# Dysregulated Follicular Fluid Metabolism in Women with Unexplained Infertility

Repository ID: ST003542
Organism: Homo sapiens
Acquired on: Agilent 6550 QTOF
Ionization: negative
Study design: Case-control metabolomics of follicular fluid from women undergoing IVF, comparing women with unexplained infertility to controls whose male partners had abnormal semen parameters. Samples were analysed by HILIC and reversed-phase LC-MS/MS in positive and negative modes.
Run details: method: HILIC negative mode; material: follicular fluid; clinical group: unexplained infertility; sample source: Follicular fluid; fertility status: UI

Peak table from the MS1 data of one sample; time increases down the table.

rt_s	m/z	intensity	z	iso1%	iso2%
79	141.889	5.8e2	-	-	-
82	293.099	1.0e3	-	-	-
82	360.100	6.5e2	-	-	-
82	183.913	6.1e2	-	-	-
82	470.923	5.4e2	-	-	-
86	852.967	1.1e3	-	-	-
86	339.121	9.6e2	-	-	-
86	496.926	9.1e2	-	-	-
86	429.026	8.6e2	-	-	-
86	394.833	4.1e2	-	-	-
90	261.814	1.1e3	-	-	-
90	492.896	1.1e3	-	-	-
90	267.848	1.1e3	-	-	-
90	203.832	1.1e3	-	-	-
90	341.830	9.6e2	-	-	-
90	395.961	9.3e2	-	-	-
90	301.949	9.3e2	-	-	-
90	173.830	9.0e2	-	-	-
90	261.892	7.9e2	-	-	-
90	317.830	7.8e2	-	-	-
90	678.929	5.8e2	-	-	-
90	300.998	5.1e2	-	-	-
93	490.905	1.1e3	-	-	-
93	801.150	1.1e3	-	-	-
93	327.862	1.0e3	-	-	-
93	299.829	1.0e3	-	-	-
93	468.922	9.9e2	-	-	-
93	123.005	8.0e2	-	-	-
93	228.959	5.5e2	-	-	-
93	243.881	5.3e2	-	-	-
93	413.934	5.2e2	-	-	-
96	181.837	1.0e3	-	-	-
96	308.932	9.6e2	-	-	-
96	344.902	8.5e2	-	-	-
96	845.117	6.8e2	-	-	-
96	344.938	6.6e2	-	-	-
106	277.927	1.1e3	-	-	-
106	846.121	9.3e2	-	-	-
106	840.108	8.0e2	-	-	-
106	341.902	7.8e2	-	-	-
